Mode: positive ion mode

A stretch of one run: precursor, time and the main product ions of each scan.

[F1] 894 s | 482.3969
# STRONG [above 10% of base peak]
283.175,226.951,225.052,246.939,482.397,345.081,281.014,239.149,301.209,480.233,387.981,228.179,361.028,437.037

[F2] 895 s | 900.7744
# STRONG [above 10% of base peak]
603.533,226.951,599.507,604.540,263.238,600.517,603.567
# WEAK [below 10%]
599.538,267.267,242.927,430.916,430.912,226.965,361.023

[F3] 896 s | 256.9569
# STRONG [above 10% of base peak]
225.100,255.135,226.186,197.096,211.084,255.228,208.127,252.263,214.012,203.123,200.853,203.212

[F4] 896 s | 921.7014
# STRONG [above 10% of base peak]
226.951,225.055,362.938
# WEAK [below 10%]
362.922,243.945,198.954,242.924,430.919,430.905,361.029,216.919,262.925,613.886,459.779

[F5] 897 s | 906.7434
# STRONG [above 10% of base peak]
226.950,603.535,625.516,621.483,599.506,362.928,904.808
# WEAK [below 10%]
622.495,600.509,430.911,625.548,310.916,362.035,242.927

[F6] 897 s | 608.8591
# STRONG [above 10% of base peak]
226.952,336.925,404.912,200.952,225.055,247.035,242.925,379.021,362.918,288.914,472.894,311.037,336.947,407.021

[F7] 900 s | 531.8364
# STRONG [above 10% of base peak]
226.953,489.816,256.965,225.049,362.922,326.893,430.913,330.806,257.964,471.798,361.015,465.218,337.804,225.067

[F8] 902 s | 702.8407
# STRONG [above 10% of base peak]
226.952,430.915,362.925,225.054,498.901,226.969,294.942,200.951
# WEAK [below 10%]
242.925,361.032,262.923,325.006,564.986,284.989

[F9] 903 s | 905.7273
# STRONG [above 10% of base peak]
226.950,362.928,362.932
# WEAK [below 10%]
294.940,361.026,430.906,226.973,498.899,702.848,554.890,306.893,769.818,702.823,603.542

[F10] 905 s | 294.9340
# STRONG [above 10% of base peak]
226.950,225.053,226.057,203.072,226.975,211.128,225.068,277.149,247.060,293.138,211.068,255.013,235.073,263.181

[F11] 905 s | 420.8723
# STRONG [above 10% of base peak]
216.921,226.954,225.049,226.967,419.251,198.955,396.660,245.125,225.070,296.966,348.974,280.826,200.953,335.971

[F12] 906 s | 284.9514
# STRONG [above 10% of base peak]
207.124,209.224,225.047,233.234,254.978,249.192,214.890,283.247,197.128,199.059,210.160,240.234,243.092,251.209

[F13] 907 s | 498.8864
# STRONG [above 10% of base peak]
226.952,225.054,362.934,362.919,361.026
# WEAK [below 10%]
227.953,294.934,283.182,294.946,293.036

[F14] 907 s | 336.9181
# STRONG [above 10% of base peak]
245.114,225.046,200.947,335.227,253.872,197.894,226.057,245.137,210.915,259.856,215.897,322.919,212.175,216.872

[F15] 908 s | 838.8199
# STRONG [above 10% of base peak]
226.951,430.917,362.924
# WEAK [below 10%]
566.886,226.972,225.057,294.937,702.875,242.926,634.868,227.955,288.930,384.865,352.905

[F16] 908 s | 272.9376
# STRONG [above 10% of base peak]
225.054,219.208,226.053,213.155,256.271,218.191,237.239,257.144,211.150,254.251,255.113,198.149,205.075,211.130

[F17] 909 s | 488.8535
# STRONG [above 10% of base peak]
226.949,216.923,225.050,293.038,284.952,232.903,352.918,218.923,200.952,457.076,307.027,221.985,294.051,306.274

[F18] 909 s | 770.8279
# STRONG [above 10% of base peak]
226.952,225.052,430.917,361.031,498.892
# WEAK [below 10%]
362.921,634.866,226.974,702.855,498.919,566.888,293.042,216.921,226.986

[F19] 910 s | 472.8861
# STRONG [above 10% of base peak]
200.952,226.949,336.925,270.978,379.006,225.047,228.947,379.026,294.916
# WEAK [below 10%]
294.942,417.923,280.875,413.267,471.327

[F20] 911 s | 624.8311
# STRONG [above 10% of base peak]
226.951,225.051,352.898,362.926,216.923,361.026,420.928,232.913,420.882,220.933,265.042,346.948,247.042,397.162

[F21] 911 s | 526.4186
# STRONG [above 10% of base peak]
226.951,327.203,225.052,526.423,275.891,328.213,362.921,198.958,523.598,200.949,256.960,320.941,203.069,432.918

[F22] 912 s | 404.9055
# STRONG [above 10% of base peak]
200.953,379.027,226.941,195.122,270.979,202.988,344.175,200.965,279.030,225.093,305.949,335.032,386.083,203.880

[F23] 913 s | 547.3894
# STRONG [above 10% of base peak]
305.138,306.140,226.951,323.152,225.055
# WEAK [below 10%]
336.806,435.053,489.784,479.233,305.171,489.796,522.080,216.922,305.195

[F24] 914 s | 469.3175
# STRONG [above 10% of base peak]
283.175,245.120,200.954,262.921,325.816,283.191,299.819,441.199,200.973,277.909,197.040,241.923,271.240,292.918

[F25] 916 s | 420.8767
# STRONG [above 10% of base peak]
226.949,216.922,216.940,198.954,346.977,245.105,218.918,217.003,344.993,217.046
# WEAK [below 10%]
212.920,239.916,256.972,355.019

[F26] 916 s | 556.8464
# STRONG [above 10% of base peak]
226.950,352.899,225.050,371.223,200.955,198.955,361.029,327.019,218.917,372.232,284.994
# WEAK [below 10%]
257.245,216.930,288.912

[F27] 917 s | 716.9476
# STRONG [above 10% of base peak]
226.950,362.921,225.056,242.920,200.952,288.921,242.931,446.898,361.028,288.926,553.042,434.938,363.021,650.861

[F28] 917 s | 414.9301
# STRONG [above 10% of base peak]
226.954,413.261,210.973,345.076,319.285,232.907,220.932,225.051,413.320,210.995,280.916,385.331,413.379,282.923

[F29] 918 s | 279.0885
# STRONG [above 10% of base peak]
201.046,219.056,219.067,219.082,202.998,202.048,205.016,203.024
# WEAK [below 10%]
218.087,220.062,220.008,221.003,225.050,277.266

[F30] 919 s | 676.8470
# STRONG [above 10% of base peak]
226.951,200.951,225.055,362.932,472.922,404.914,663.437,218.917,407.023,281.909,540.878,379.333,294.930,472.901
